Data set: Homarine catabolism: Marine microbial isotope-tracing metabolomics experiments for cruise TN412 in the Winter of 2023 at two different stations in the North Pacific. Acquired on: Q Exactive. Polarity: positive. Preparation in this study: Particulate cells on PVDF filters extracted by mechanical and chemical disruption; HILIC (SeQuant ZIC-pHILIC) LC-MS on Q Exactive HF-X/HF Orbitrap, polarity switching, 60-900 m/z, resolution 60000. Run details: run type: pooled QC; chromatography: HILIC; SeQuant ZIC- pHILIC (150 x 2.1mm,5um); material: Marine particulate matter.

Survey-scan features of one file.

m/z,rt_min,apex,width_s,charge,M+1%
102.055,12.78,4.8e5,9,1,10
234.077,12.78,3.9e5,14,-,-
89.055,12.78,3.5e5,9,-,-
136.064,12.78,2.9e5,9,-,-
176.103,12.80,6.3e5,8,1,8
159.077,12.80,4.9e5,8,1,6
92.037,12.80,4.6e5,17,-,-
83.061,12.90,6.1e5,61,-,-
184.074,12.94,3.2e5,15,1,9
88.076,12.99,2.6e5,88,1,9
134.045,13.05,4.4e5,10,1,8
61.040,13.18,2.6e5,29,-,-
92.037,13.24,3.9e5,17,-,-
144.982,13.45,2.7e5,323,-,-
122.007,13.51,2.7e5,49,-,-
92.037,13.59,4.2e5,23,-,-
123.041,13.82,3.0e6,217,-,-
139.018,13.82,3.6e5,192,-,-
181.031,13.82,3.1e5,129,-,-
122.007,13.82,3.0e5,69,-,-
141.051,13.84,5.7e5,217,1,4
82.014,13.87,3.1e5,215,-,-
61.040,13.87,3.1e5,41,-,-
88.076,14.10,2.6e5,13,-,-
61.040,14.15,3.0e5,21,-,-
92.037,14.26,3.7e5,55,-,-
100.025,14.31,2.5e5,202,-,-
276.196,14.32,5.1e5,676,-,-
61.040,14.36,2.8e5,5,-,-
97.992,14.40,4.0e5,216,-,-
125.038,14.42,4.1e5,66,-,-
88.076,14.46,2.6e5,22,-,-
61.040,14.79,2.8e5,25,-,-
122.007,14.86,2.8e5,11,-,-
268.015,15.03,6.7e5,385,-,-
244.024,15.06,3.6e5,32,-,-
83.061,15.07,6.5e5,72,-,-
265.004,15.10,5.7e5,103,-,-
465.926,15.10,4.4e5,20,-,-
460.983,15.10,2.7e5,11,-,-
133.028,15.12,1.3e7,15,-,-
248.022,15.12,6.7e6,12,1,0
363.016,15.12,2.3e6,11,-,-
593.004,15.12,2.3e6,10,1,12
478.010,15.12,2.0e6,10,1,7
707.998,15.12,1.8e6,10,1,17
822.992,15.12,9.0e5,9,1,29
135.024,15.12,6.4e5,15,-,-
365.011,15.12,3.3e5,9,-,-
575.977,15.12,3.1e5,11,-,-
765.495,15.12,3.1e5,11,-,-
230.995,15.13,2.0e6,14,-,-
766.493,15.13,2.5e5,9,1,29
650.501,15.15,3.1e5,8,1,57
202.997,15.16,5.5e5,33,1,15
276.965,15.16,2.9e5,24,-,-
250.988,15.38,1.0e7,384,-,-
92.037,15.65,3.5e5,86,-,-
141.001,15.67,3.4e5,248,-,-
309.041,15.67,2.6e5,68,-,-
61.040,15.69,3.3e5,34,-,-
104.071,15.80,4.7e5,222,-,-
367.094,15.82,6.6e5,48,-,-
92.038,16.16,3.3e5,17,-,-
62.061,16.22,3.0e5,280,-,-
61.040,16.32,3.6e5,39,-,-
100.025,16.32,2.5e5,50,-,-
83.061,16.50,3.9e5,95,-,-
92.037,16.55,3.3e5,35,-,-
100.025,16.95,2.7e5,17,-,-
296.046,17.15,1.1e6,331,1,5
88.076,17.15,2.5e5,75,-,-
61.040,17.23,3.8e5,46,-,-
141.001,17.24,3.1e5,14,-,-
92.037,17.24,2.7e5,19,-,-
141.001,17.32,3.3e5,8,-,-
125.038,17.40,3.7e5,279,-,-
141.001,17.64,3.7e5,32,1,6
100.025,17.90,2.9e5,54,-,-
100.025,18.02,2.7e5,5,-,-
164.067,18.16,7.0e5,476,-,-
83.061,18.16,4.3e5,45,-,-
98.072,18.16,2.6e5,134,-,-
88.076,18.22,2.6e5,41,-,-
83.061,18.35,3.9e5,16,-,-
61.040,18.46,4.5e5,76,-,-
88.076,18.49,2.5e5,8,1,7
100.025,18.51,3.0e5,32,-,-
141.001,18.65,3.9e5,88,1,5
100.025,18.73,3.4e5,7,-,-
367.094,18.82,3.3e5,48,-,-
100.025,18.96,3.2e5,15,-,-
83.061,19.07,3.3e5,42,-,-
257.933,19.18,2.5e6,12,-,-
262.888,19.18,5.1e5,14,-,-
175.119,19.39,5.6e5,25,-,-
100.025,19.40,3.0e5,14,-,-
104.071,19.45,3.7e5,33,-,-
83.061,19.53,3.0e5,22,-,-
88.076,19.53,2.5e5,21,-,-
122.007,19.56,2.5e5,153,-,-
104.071,19.78,3.6e5,9,-,-
83.061,19.86,3.4e5,48,1,6
118.087,19.88,4.6e5,116,-,-
104.071,19.88,3.8e5,16,-,-
128.954,19.88,2.6e5,92,-,-
88.076,19.89,2.7e5,68,-,-
104.071,20.18,3.5e5,19,-,-
118.087,20.34,3.0e5,40,-,-
104.071,20.56,3.6e5,93,-,-
100.025,20.58,3.6e5,94,-,-
125.038,20.75,3.5e5,41,-,-
118.087,20.86,3.1e5,58,-,-
95.050,20.94,2.7e5,14,-,-
83.061,21.01,2.6e5,20,-,-
95.050,21.15,2.6e5,8,-,-
95.050,21.26,2.5e5,7,-,-
88.076,21.32,2.6e5,26,-,-
95.050,21.46,2.5e5,5,-,-
125.038,21.57,3.3e5,59,-,-
83.061,21.59,3.3e5,24,-,-
95.050,21.64,2.6e5,11,-,-
141.001,21.79,4.4e5,148,-,-
95.050,21.83,2.8e5,6,-,-
88.076,21.83,2.6e5,34,-,-
141.000,21.94,4.0e5,7,-,-
95.050,21.95,2.5e5,18,-,-
88.076,22.00,2.4e5,18,-,-
141.000,22.05,4.0e5,6,1,6
83.061,22.09,2.5e5,21,-,-
104.071,22.20,3.0e5,22,-,-
83.061,22.20,2.5e5,21,-,-
104.071,22.36,3.0e5,9,-,-
95.050,22.38,2.8e5,13,-,-
141.001,22.43,4.2e5,22,1,6
88.076,22.44,2.5e5,17,-,-
141.001,22.57,4.3e5,7,1,6
95.050,22.57,2.8e5,12,-,-
104.071,22.62,2.9e5,50,-,-
95.050,22.82,3.0e5,14,-,-
143.040,22.85,4.1e5,275,-,-
95.050,22.90,3.4e5,5,-,-
141.001,22.92,4.8e5,20,-,-
139.018,22.95,3.6e5,477,-,-
118.087,22.96,3.7e5,42,1,8
62.982,22.96,2.7e5,4,-,-
128.954,22.98,1.0e6,4,-,-
141.000,23.01,4.8e5,7,1,6
128.954,23.15,1.0e6,4,-,-
62.983,23.15,3.5e5,4,-,-
125.038,23.17,3.9e5,103,-,-
124.041,23.17,3.8e5,231,-,-
141.051,23.20,7.8e5,461,1,4
120.024,23.28,2.5e5,11,-,-
82.014,23.29,5.6e5,97,-,-
97.992,23.34,6.4e5,467,1,2
128.954,23.37,9.8e5,7,-,-
122.007,23.37,3.0e5,154,-,-
123.041,23.39,2.7e6,504,-,-
100.025,23.40,7.2e5,75,1,14
120.024,23.40,2.8e5,13,-,-
125.038,23.55,2.9e5,25,-,-
74.061,23.91,2.6e5,23,-,-
118.065,23.95,1.9e6,756,1,10
122.007,23.95,3.8e5,10,-,-
158.027,23.97,2.4e6,54,-,-
212.074,23.97,3.8e5,18,-,-
228.069,23.97,3.1e5,99,-,-
186.944,24.03,9.4e5,15,1,13
120.973,24.03,4.9e5,15,-,-
226.936,24.04,5.6e5,17,-,-
358.880,24.06,3.8e5,29,-,-
202.922,24.06,3.2e5,13,-,-
292.908,24.07,6.1e5,17,1,14
75.056,24.09,2.5e5,44,-,-
234.077,24.19,2.9e5,57,-,-
487.868,24.22,6.8e5,31,-,-
129.334,24.22,2.7e5,8,-,-
625.799,24.24,2.8e5,5,-,-
605.793,24.27,4.3e5,25,-,-
554.815,24.27,2.5e5,10,-,-
381.878,24.28,6.0e5,34,-,-
611.869,24.28,4.5e5,31,-,-
540.348,24.28,4.4e5,13,-,-
466.842,24.30,7.2e5,29,-,-
812.305,24.30,7.2e5,21,-,-
695.851,24.30,4.8e5,33,-,-
170.950,24.30,4.1e5,39,-,-
571.349,24.30,2.9e5,9,-,-
717.833,24.31,1.1e6,30,-,-
748.833,24.31,3.8e5,25,-,-
644.841,24.31,3.7e5,20,-,-
614.811,24.33,2.9e6,31,-,-
592.803,24.33,1.9e6,31,-,-
864.784,24.33,1.0e6,23,-,-
276.915,24.33,1.0e6,37,-,-
686.332,24.33,8.3e5,27,-,-
655.332,24.33,5.2e5,20,2,124
895.786,24.33,5.0e5,22,-,-
404.887,24.33,5.0e5,33,-,-
